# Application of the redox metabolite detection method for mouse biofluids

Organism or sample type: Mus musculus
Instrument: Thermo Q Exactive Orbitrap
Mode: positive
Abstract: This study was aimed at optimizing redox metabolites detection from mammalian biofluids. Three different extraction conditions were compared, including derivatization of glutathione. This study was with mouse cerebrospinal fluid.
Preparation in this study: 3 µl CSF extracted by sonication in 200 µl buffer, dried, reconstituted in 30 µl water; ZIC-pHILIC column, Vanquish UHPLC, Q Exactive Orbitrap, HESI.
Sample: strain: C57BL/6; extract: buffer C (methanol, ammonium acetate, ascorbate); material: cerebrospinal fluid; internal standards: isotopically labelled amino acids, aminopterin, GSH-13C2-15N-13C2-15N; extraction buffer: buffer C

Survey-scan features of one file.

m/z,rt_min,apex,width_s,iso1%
129.066,14.40,1.6e4,12,-
140.118,14.40,1.6e4,20,-
279.180,14.40,1.4e4,14,-
125.038,14.43,3.2e4,30,-
326.146,14.43,2.3e4,53,-
156.102,14.43,2.1e4,121,-
293.174,14.43,1.7e4,139,-
235.154,14.43,1.6e4,17,-
189.148,14.45,2.4e4,175,-
340.881,14.45,2.3e4,60,-
317.149,14.45,2.3e4,30,-
318.900,14.45,2.0e4,20,-
234.134,14.45,1.8e4,18,-
142.939,14.45,1.7e4,17,-
226.180,14.48,3.0e4,77,-
167.143,14.48,2.1e4,38,-
240.142,14.48,2.0e4,54,-
152.071,14.48,1.8e4,20,-
202.933,14.48,1.8e4,41,-
166.046,14.48,1.4e4,45,-
203.143,14.50,3.2e4,51,-
278.903,14.50,2.5e4,57,-
149.096,14.50,2.0e4,32,-
409.183,14.50,2.0e4,74,-
180.940,14.50,1.5e4,9,-
322.909,14.53,3.1e4,106,-
550.216,14.53,2.6e4,88,-
151.075,14.53,2.3e4,100,-
400.884,14.53,2.2e4,63,-
133.101,14.53,1.9e4,49,-
173.165,14.53,1.8e4,34,-
237.169,14.55,2.9e4,116,-
157.028,14.55,2.1e4,42,-
159.100,14.55,2.0e4,9,-
221.074,14.55,1.9e4,130,-
194.154,14.55,1.7e4,30,-
124.076,14.55,1.6e4,27,-
305.251,14.58,2.4e4,21,-
212.164,14.58,1.8e4,42,-
121.086,14.58,1.7e4,23,-
175.112,14.60,2.6e4,21,-
251.046,14.60,2.3e4,88,-
84.044,14.60,2.0e4,47,-
234.148,14.60,1.7e4,32,-
91.054,14.60,1.6e4,29,-
164.107,14.60,1.5e4,33,-
182.024,14.60,1.4e4,11,-
157.086,14.63,2.9e4,29,-
247.226,14.63,2.1e4,100,-
150.128,14.63,1.9e4,14,-
314.146,14.63,1.7e4,20,-
240.096,14.63,1.4e4,12,-
179.128,14.63,1.4e4,9,-
218.895,14.65,3.3e4,101,-
211.952,14.65,2.2e4,85,-
832.238,14.65,1.8e4,77,-
199.133,14.65,1.7e4,14,-
305.268,14.65,1.7e4,8,-
207.174,14.65,1.7e4,23,-
400.349,14.65,1.5e4,30,-
380.241,14.68,2.5e4,159,-
219.083,14.68,2.3e4,20,-
173.165,14.68,2.0e4,18,-
255.008,14.68,1.9e4,20,-
195.138,14.68,1.9e4,87,-
149.071,14.68,1.5e4,12,-
217.950,14.68,1.4e4,21,-
130.097,14.70,2.5e4,24,-
74.097,14.70,2.5e4,12,-
322.294,14.70,2.0e4,71,-
138.105,14.70,1.9e4,14,-
698.253,14.70,1.7e4,11,-
132.102,14.70,1.7e4,24,-
184.920,14.70,1.6e4,53,-
141.051,14.73,6.7e4,423,-
171.959,14.73,2.5e4,89,-
239.128,14.73,2.3e4,51,-
155.990,14.73,1.5e4,23,-
371.100,14.73,1.4e4,27,-
197.101,14.75,5.5e4,23,-
185.118,14.75,3.4e4,44,-
158.093,14.75,2.4e4,38,-
118.086,14.75,2.1e4,171,-
174.998,14.75,1.8e4,32,-
261.946,14.75,1.7e4,11,-
220.925,14.75,1.7e4,32,-
413.884,14.75,1.6e4,20,-
168.138,14.75,1.5e4,14,-
184.130,14.78,5.8e4,23,-
176.116,14.78,4.6e4,24,-
166.064,14.78,2.1e4,171,-
177.123,14.78,1.9e4,53,-
488.357,14.78,1.6e4,33,-
137.133,14.78,1.5e4,20,-
207.109,14.80,6.5e4,24,-
175.127,14.80,2.2e4,11,-
122.084,14.80,2.1e4,20,-
213.148,14.80,1.9e4,32,-
136.112,14.80,1.6e4,62,-
227.128,14.80,1.5e4,15,-
